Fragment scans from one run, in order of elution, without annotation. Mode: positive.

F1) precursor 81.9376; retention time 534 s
82.0105;1%
81.9979;1%
81.9384;100%

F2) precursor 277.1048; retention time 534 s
245.7190;13%
231.2453;17%
206.1711;27%
204.9167;22%
202.1098;44%
189.0932;11%
171.0564;8%
171.0289;70%
168.8789;15%
164.8813;19%
162.8696;4%
162.8331;63%
148.8367;50%
120.0797;100%
110.0049;44%
100.0751;68%
90.9960;5%
80.9488;66%

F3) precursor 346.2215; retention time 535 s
312.8228;11%
271.1877;9%
270.8628;8%
255.0542;17%
235.2170;47%
230.9837;16%
210.2196;11%
195.9114;27%
177.0949;6%
177.0615;46%
170.0584;8%
170.0238;71%
168.1383;20%
153.0633;25%
140.9304;7%
140.9149;22%
139.0063;26%
131.1044;36%
111.1359;6%
111.0785;100%
109.0812;15%
81.0895;4%
81.0694;38%

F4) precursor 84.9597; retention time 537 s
69.3696;4%
61.9534;7%
61.9277;100%

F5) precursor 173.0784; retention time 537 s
155.1029;40%
134.9263;28%
131.9263;21%
130.9806;4%
130.9421;59%
127.0905;24%
123.0364;32%
107.1044;4%
101.9333;12%
99.0431;22%
97.9655;48%
96.9599;100%
90.9022;81%
87.0445;5%
86.9522;96%
85.9446;79%
74.9441;52%
71.9284;17%

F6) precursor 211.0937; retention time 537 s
209.0041;22%
202.1422;14%
202.1084;92%
180.0504;4%
179.9890;100%
167.0418;27%
152.9791;43%
131.9499;83%
125.9617;26%
123.9673;54%
111.0114;29%
92.8994;46%
91.9786;9%
89.0686;4%
88.9804;65%
88.9525;74%
73.9428;14%

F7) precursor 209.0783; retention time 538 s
152.0669;40%
150.9024;68%
149.9622;5%
149.9050;100%
140.0672;11%
140.0372;71%
139.9721;73%
103.0747;21%
85.0488;45%
70.0631;27%

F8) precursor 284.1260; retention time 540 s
268.9005;32%
206.9003;60%
205.8087;11%
205.2039;6%
193.1380;10%
189.1510;9%
175.2200;13%
168.1346;27%
164.0552;11%
163.1410;10%
158.0934;42%
156.0380;8%
155.9853;92%
153.0333;7%
153.0230;16%
122.0644;35%
96.9732;66%
81.1119;5%
81.0687;65%
72.9676;4%
72.9366;72%
70.9022;14%
70.1000;7%
70.0627;100%

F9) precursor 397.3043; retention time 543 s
397.3082;100%
385.2652;9%
365.9107;59%
364.8234;9%
344.8391;9%
326.8225;32%
282.8770;6%
267.1869;8%
259.1720;21%
185.1711;23%
141.1412;13%
140.1446;91%
84.0831;7%

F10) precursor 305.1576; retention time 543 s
305.1564;100%
263.0893;6%
256.2439;4%
256.1777;66%
247.1595;6%
231.0557;25%
228.0637;37%
204.0952;11%
204.0289;22%
176.8927;69%
140.1403;70%
132.9510;6%
113.9636;54%
99.9337;21%
75.0658;24%

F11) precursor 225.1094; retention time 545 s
225.1093;100%
194.2284;6%
194.2128;11%
194.1686;92%
193.1686;48%
156.1999;28%
139.1717;11%
139.1112;35%
138.9904;17%
138.9673;81%
133.1323;4%
133.1191;11%
133.0849;82%
119.0843;17%
114.0520;11%
108.0412;64%
104.0803;40%
81.0700;51%
73.0818;25%

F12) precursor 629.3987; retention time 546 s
629.3975;100%
613.5004;2%
613.0220;3%
603.5414;5%
599.7556;1%
595.7376;8%
578.2027;3%
568.4922;2%
563.8458;3%
555.1290;1%
552.4182;2%
549.8568;5%
507.5650;2%
477.6949;7%
460.7104;6%
459.8047;3%
385.2708;2%
350.1352;1%
345.2346;8%
329.3667;3%
329.2142;8%
247.1326;10%
246.1416;3%
245.2052;3%
245.1476;9%
245.1155;8%
185.8066;1%
185.1740;9%
184.1690;14%
169.8465;1%
96.0563;2%
84.0797;9%

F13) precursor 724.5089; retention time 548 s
724.5044;100%
721.7777;2%
721.3963;4%
703.8855;2%
689.8173;2%
689.6091;6%
687.8681;5%
680.7156;8%
662.0828;3%
659.5565;2%
659.5295;5%
655.7333;3%
654.4644;1%
639.4346;1%
630.6663;2%
630.3816;4%
612.7959;10%
568.1108;7%
556.6721;3%
423.8268;1%
423.3121;14%
384.0849;8%
222.2404;4%
216.1223;10%
213.1959;1%
184.1654;11%
183.1232;2%
183.0977;14%
170.1913;3%
142.8152;2%
140.1417;16%
129.9864;13%
123.1190;6%
80.9851;1%
80.9467;22%
76.0947;2%

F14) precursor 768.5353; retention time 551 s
768.5343;100%
737.8024;8%
724.6406;1%
722.6578;2%
717.7798;2%
700.8000;3%
696.7087;6%
686.5814;8%
671.5754;1%
636.9003;3%
633.2606;1%
624.0579;2%
623.5625;1%
598.1428;1%
546.7526;1%
485.3459;1%
485.2867;7%
467.3660;1%
385.6810;2%
300.3537;1%
233.0231;6%
102.1232;2%
102.0889;18%

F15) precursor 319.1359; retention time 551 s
319.1378;32%
304.1402;12%
303.1422;100%
242.8853;9%
201.2327;6%
201.1050;24%
185.0256;4%
169.0952;4%
167.0515;8%
163.0832;14%
143.1695;5%
135.8303;5%
110.0601;25%
102.0879;7%

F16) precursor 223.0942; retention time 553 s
199.9122;5%
181.1570;23%
166.9738;15%
151.9240;15%
149.0222;72%
138.0206;9%
137.9646;100%
135.0118;26%
124.1508;5%
124.1200;50%
95.0477;34%
93.9726;35%
90.9756;41%
72.9439;6%
65.0369;36%

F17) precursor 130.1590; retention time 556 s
130.1560;54%
103.9733;5%
103.9532;15%
90.9022;77%
90.0398;5%
89.0168;7%
88.9827;100%
86.0952;31%
72.9364;30%
71.9651;6%
71.9304;88%
71.0472;11%
62.9282;30%
60.9859;30%

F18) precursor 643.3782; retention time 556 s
643.3786;100%
628.3802;7%
627.3847;12%
600.5738;5%
585.8723;3%
565.0426;5%
563.7913;5%
553.6957;6%
551.8762;4%
551.8064;1%
543.6126;3%
543.2855;8%
541.0623;1%
530.9473;5%
530.0012;9%
527.1088;2%
497.7939;1%
497.7492;5%
497.6940;5%
488.0092;1%
468.7615;2%
424.3025;9%
385.2682;8%
343.1979;1%
342.1940;3%
302.2725;3%
285.1818;10%
260.1129;15%
184.9161;2%
184.1698;10%
170.0370;1%

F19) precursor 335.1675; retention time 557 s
335.1662;100%
308.0656;27%
304.1410;27%
303.7033;11%
303.2063;3%
303.1383;66%
299.9181;11%
257.1603;10%
257.0747;3%
257.0085;45%
254.1330;14%
240.8123;7%
225.1072;3%
225.0708;29%
191.9013;23%
186.8278;7%
169.0848;31%
141.9740;25%
70.0642;20%

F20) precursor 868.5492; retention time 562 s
868.5507;100%
866.1246;1%
863.7067;1%
852.7218;1%
852.4265;2%
803.3567;9%
802.9218;7%
801.6274;2%
801.5194;1%
792.6694;2%
788.2321;1%
786.5746;3%
779.6483;2%
759.6804;2%
757.7611;2%
740.7801;1%
711.1437;3%
696.6335;1%
567.3619;2%
517.2803;2%
478.8029;1%
467.3464;2%
461.0776;6%
343.2108;1%
257.0139;2%
184.1939;1%
184.1692;7%
146.0566;4%
122.9230;8%

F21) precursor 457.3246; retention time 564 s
457.3280;100%
454.9872;4%
414.0127;4%
408.1690;4%
396.0527;12%
395.3456;42%
390.3158;29%
380.9346;12%
367.2574;13%
358.2387;28%
357.2411;13%
345.9100;5%
334.7286;24%
333.0886;30%
328.2125;8%
326.1552;5%
312.0473;25%
302.1939;33%
286.1922;14%
274.1002;10%
266.1613;17%
207.0758;13%
184.1666;20%
184.1306;16%
183.1040;11%
182.9385;14%
176.0929;17%
156.1388;41%
123.1157;11%
101.0778;18%
86.0660;18%
84.0531;39%
74.0922;4%
74.0579;45%
68.0572;5%

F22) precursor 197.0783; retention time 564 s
151.0037;26%
150.8114;11%
142.1219;31%
124.9646;41%
113.9624;23%
102.9452;42%
100.1178;5%
100.0759;79%
100.0376;39%
96.9604;100%
87.9614;38%
72.0998;8%

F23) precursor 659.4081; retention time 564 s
659.4095;100%
644.1473;18%
643.5456;18%
628.3774;14%
624.9750;9%
615.9508;5%
615.3707;7%
614.6932;9%
613.7325;9%
612.7934;11%
604.2541;3%
604.1393;34%
587.8831;10%
575.0847;6%
569.3118;3%
568.6042;7%
546.8483;2%
546.7672;29%
517.3434;9%
511.4836;4%
511.4222;22%
495.6940;6%
463.1371;3%
440.8513;5%
366.3129;3%
305.2641;3%
302.2614;2%
302.2225;8%
302.1932;30%
300.9207;5%
219.9074;9%
186.1079;2%
186.0724;19%
184.1702;43%
110.0480;3%
96.9208;25%

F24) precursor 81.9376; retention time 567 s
81.9814;2%
81.9364;100%

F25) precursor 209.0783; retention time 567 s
195.1060;5%
194.0925;19%
193.1336;46%
167.9607;42%
155.0793;21%
149.9750;5%
149.9033;12%
146.9165;77%
143.1564;4%
143.0938;88%
122.9963;8%
122.9690;79%
99.0438;46%
96.9701;7%
96.9360;99%
82.9786;69%
69.9487;100%

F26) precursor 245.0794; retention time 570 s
228.1338;41%
226.9159;17%
192.9902;76%
185.9041;24%
185.1036;7%
184.1653;32%
172.9556;53%
172.0856;21%
142.0249;12%
138.9798;27%
126.8755;30%
105.0016;33%
103.0851;4%
103.0725;12%
93.1102;6%
93.0533;100%
86.0947;33%
85.0275;92%
76.9646;5%
76.9489;14%
76.9267;93%
72.0784;44%

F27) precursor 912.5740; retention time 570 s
912.5766;100%
886.2970;12%
878.0159;11%
877.0544;13%
869.3297;13%
867.6458;6%
860.2065;14%
851.6575;14%
841.9047;14%
837.1384;8%
836.3431;1%
835.6582;12%
831.7908;2%
813.1739;9%
812.4894;3%
811.6801;5%
799.0381;1%
797.0092;26%
774.2510;7%
772.4864;5%
687.6265;6%
584.7620;6%
584.7128;5%
567.3339;14%
551.4955;8%
474.0490;2%
462.8716;6%
424.3866;2%
424.2972;28%
364.0259;3%
363.3889;2%
315.2889;1%
288.0627;11%
180.2219;3%
104.0602;3%
85.9927;11%

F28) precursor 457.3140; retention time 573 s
446.2417;23%
406.7300;52%
400.7838;8%
398.1900;8%
369.2753;5%
358.2439;28%
357.2327;24%
348.8190;10%
328.2114;17%
307.0852;7%
291.9502;35%
285.1829;24%
276.0826;22%
246.1288;100%
239.2849;8%
231.9675;29%
219.1653;7%
202.8899;15%
201.9687;9%
189.0733;30%
184.1701;49%
182.1503;25%
167.8303;11%
162.0747;21%
140.1398;30%
136.0605;30%
123.1138;14%
102.0886;20%
99.0437;55%
90.9734;7%
85.0613;27%
72.0803;46%

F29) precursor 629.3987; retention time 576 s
629.3997;100%
612.9576;2%
612.1304;2%
599.9636;13%
595.9871;1%
595.9120;8%
577.8353;7%
564.9441;4%
560.6021;5%
543.9727;2%
543.9355;1%
504.2571;2%
493.7908;6%
490.2794;13%
489.2758;7%
409.7803;4%
305.2800;3%
285.2281;2%
184.1647;2%
183.1090;4%
178.9301;4%
120.0559;10%
102.1406;2%
102.1331;1%
102.0894;23%
96.9211;12%

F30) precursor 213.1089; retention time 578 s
213.1071;33%
152.9772;25%
140.9163;100%
134.0403;8%
134.0060;73%
132.9791;6%
124.0706;13%
123.1032;5%
123.0756;38%
122.9671;37%
114.1265;55%
102.0886;42%
99.0415;27%
95.0874;37%
84.9829;8%
84.9594;67%
84.1208;4%
84.0823;58%
81.9480;56%
80.0469;38%
72.0794;52%

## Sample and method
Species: Homo sapiens
Instrument: 6540 Q-TOF LC/MS
Material: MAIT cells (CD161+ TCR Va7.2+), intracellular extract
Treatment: unstimulated control
Time: 16 h
Title: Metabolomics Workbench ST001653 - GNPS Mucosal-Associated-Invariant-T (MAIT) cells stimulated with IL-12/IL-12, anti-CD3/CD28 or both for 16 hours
